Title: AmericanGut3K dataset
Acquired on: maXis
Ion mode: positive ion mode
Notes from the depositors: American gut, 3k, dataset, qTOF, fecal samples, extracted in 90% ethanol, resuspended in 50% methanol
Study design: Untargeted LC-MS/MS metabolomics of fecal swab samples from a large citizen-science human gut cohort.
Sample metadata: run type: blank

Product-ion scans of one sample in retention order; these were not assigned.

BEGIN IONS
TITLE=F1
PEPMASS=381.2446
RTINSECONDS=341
89.0585 8
123.0175 7
178.0506 10
236.8778 8
264.8318 8
304.1573 13
313.1795 7
313.2053 7
331.8991 14
342.8620 8
347.0668 9
368.0014 6
379.1717 7
381.2437 100
END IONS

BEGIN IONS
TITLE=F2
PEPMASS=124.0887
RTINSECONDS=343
84.9596 5
107.0683 4
124.0865 100
END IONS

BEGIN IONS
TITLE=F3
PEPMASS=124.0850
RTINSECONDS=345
96.0432 6
113.9645 6
115.9673 6
124.0866 100
END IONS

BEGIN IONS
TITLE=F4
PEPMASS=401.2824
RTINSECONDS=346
74.9768 10
97.0646 7
133.9635 11
143.0097 9
271.1281 8
324.1906 7
364.1475 12
366.9943 10
377.0113 13
381.2396 7
395.1214 8
398.2685 10
399.2667 21
401.2867 100
END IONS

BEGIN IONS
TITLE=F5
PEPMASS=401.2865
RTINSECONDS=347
95.0442 9
102.0557 8
125.0208 13
133.9687 12
211.1807 8
247.9331 6
248.9518 7
255.1466 8
311.2025 10
333.1979 9
378.0089 9
384.3545 11
399.2586 15
401.2894 100
END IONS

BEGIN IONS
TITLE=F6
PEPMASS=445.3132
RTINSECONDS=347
133.0995 7
135.0791 7
159.0062 8
162.0788 8
169.1046 9
203.1073 8
237.1051 8
241.9985 8
273.0558 7
306.0937 13
359.8217 10
368.2717 7
427.3783 8
445.3173 100
END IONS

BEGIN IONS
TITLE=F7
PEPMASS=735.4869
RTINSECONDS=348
133.0845 7
143.0895 5
198.1100 6
329.9233 6
331.3289 9
343.1334 8
381.2456 6
420.1328 6
549.7709 6
629.0208 8
672.0373 8
718.4750 5
732.3000 5
735.4883 100
END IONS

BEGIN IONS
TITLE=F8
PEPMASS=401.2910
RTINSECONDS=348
190.9500 5
195.0092 5
195.9890 6
205.0231 5
240.2011 6
279.1964 5
339.2571 5
350.3205 7
366.0045 15
371.8448 5
377.9987 7
387.0003 7
399.2811 18
401.2854 100
END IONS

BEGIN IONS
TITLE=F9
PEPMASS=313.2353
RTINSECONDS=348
77.0049 7
127.0035 7
135.1182 7
148.0915 11
153.1250 9
164.0929 8
193.0911 9
209.0176 9
214.8607 8
225.0297 9
272.8817 9
279.0941 7
279.2319 28
313.2320 100
END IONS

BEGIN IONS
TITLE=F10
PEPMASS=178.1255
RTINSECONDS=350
118.7921 2
119.0484 16
178.1240 100
END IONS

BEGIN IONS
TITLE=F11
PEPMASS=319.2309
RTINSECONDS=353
116.0794 67
147.0815 62
201.1297 78
203.1389 80
239.1220 40
250.2221 51
255.2158 53
257.9990 53
263.0596 40
281.9381 53
317.1056 100
317.2240 56
END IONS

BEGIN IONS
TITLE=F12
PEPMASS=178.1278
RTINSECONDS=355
91.0532 28
119.0472 100
121.0979 25
142.9663 27
END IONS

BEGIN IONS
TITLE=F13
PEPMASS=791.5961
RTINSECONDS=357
101.0950 26
175.1346 36
176.1469 22
233.1849 24
296.1449 18
325.1522 18
327.1387 17
412.0739 18
414.2005 18
428.2400 18
549.0695 18
774.5504 26
788.8607 17
791.5967 100
END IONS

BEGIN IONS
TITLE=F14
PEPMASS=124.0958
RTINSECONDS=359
123.0887 32
123.6290 6
124.0377 23
124.0870 100
END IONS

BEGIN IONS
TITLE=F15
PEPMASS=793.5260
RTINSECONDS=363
162.0874 8
323.1927 6
399.2629 11
413.2225 6
417.0184 7
420.2829 6
480.7430 7
520.0085 6
606.9902 6
701.8881 10
789.5782 8
791.4946 6
791.5928 9
793.5305 100
END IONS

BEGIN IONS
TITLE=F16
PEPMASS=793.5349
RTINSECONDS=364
86.0970 7
260.1575 7
267.7038 6
305.1075 6
310.1972 7
413.2254 9
416.1136 7
514.2357 8
537.1582 7
666.5907 7
708.9582 8
729.9467 7
790.2195 12
793.5295 100
END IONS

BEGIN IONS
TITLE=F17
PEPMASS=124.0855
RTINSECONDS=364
83.0592 3
124.0872 100
END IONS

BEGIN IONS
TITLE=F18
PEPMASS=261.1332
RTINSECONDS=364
110.0618 7
164.9322 6
190.1163 9
239.8879 10
259.1230 9
261.1303 100
END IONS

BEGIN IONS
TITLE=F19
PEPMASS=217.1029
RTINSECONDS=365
115.0794 7
130.0865 3
176.0860 5
192.9910 5
198.1066 6
217.1039 100
END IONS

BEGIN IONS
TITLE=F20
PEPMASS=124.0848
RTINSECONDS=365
81.0695 6
83.0606 6
108.0653 7
124.0862 100
END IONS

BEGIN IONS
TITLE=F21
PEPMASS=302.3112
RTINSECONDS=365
94.0751 38
121.0638 53
153.0201 65
155.9757 59
158.9671 53
167.1752 45
171.0102 50
260.1204 72
262.9968 48
283.1818 55
283.2625 91
284.2869 100
284.6910 90
285.1693 43
END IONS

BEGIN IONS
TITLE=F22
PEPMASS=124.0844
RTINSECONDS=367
83.0601 4
84.0479 5
117.9548 3
124.0867 100
END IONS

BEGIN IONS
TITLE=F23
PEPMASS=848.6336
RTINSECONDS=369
97.0637 12
117.0875 12
228.0946 16
285.1216 10
289.1219 10
298.2054 14
347.0779 12
407.2897 10
421.2300 12
473.3322 10
613.3711 10
619.4224 11
748.3561 11
848.6382 100
END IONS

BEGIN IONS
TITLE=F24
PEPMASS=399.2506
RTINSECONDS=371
82.9434 10
101.0958 41
132.9647 11
157.0305 20
188.1165 9
199.0731 54
289.2462 12
299.1650 100
300.1583 16
365.2130 10
397.2394 10
397.2707 12
397.2988 29
399.2537 90
END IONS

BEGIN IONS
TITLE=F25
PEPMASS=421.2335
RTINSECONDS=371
119.0161 3
146.9801 4
147.0443 3
148.9949 3
213.0980 3
227.0693 3
284.9491 4
299.1958 3
321.1461 14
322.1505 8
347.2047 5
419.2491 6
419.3702 5
421.2354 100
END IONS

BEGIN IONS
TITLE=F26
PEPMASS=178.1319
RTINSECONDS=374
91.0511 44
119.0484 100
121.0673 15
END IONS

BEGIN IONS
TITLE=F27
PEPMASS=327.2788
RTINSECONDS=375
77.0050 35
85.1178 26
95.0146 100
97.1046 24
125.0953 22
151.1494 31
177.1116 18
184.1184 16
214.9700 26
277.0986 19
293.2043 23
309.1799 17
310.1025 24
325.2478 17
END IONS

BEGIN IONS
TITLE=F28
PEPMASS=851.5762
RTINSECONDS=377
177.1189 7
190.0913 6
227.0611 10
262.0856 8
282.1916 7
386.3493 6
399.2680 6
492.3425 9
673.7147 6
802.5260 7
822.0424 6
842.4736 7
849.6403 8
851.5696 100
END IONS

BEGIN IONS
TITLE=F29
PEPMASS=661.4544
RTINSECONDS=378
252.0397 7
283.0183 7
345.2551 11
346.3440 7
388.2292 10
439.2087 20
456.3928 8
495.2634 6
551.3398 9
607.3972 7
608.3846 10
611.0271 8
647.3464 7
661.4576 100
END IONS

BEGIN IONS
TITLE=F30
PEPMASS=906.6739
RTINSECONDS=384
94.9860 20
138.9989 14
167.0558 21
175.1268 17
283.1326 17
320.3091 20
408.2830 17
522.5049 16
660.0623 15
720.4199 21
750.4315 14
853.4118 18
870.8840 14
906.6790 100
END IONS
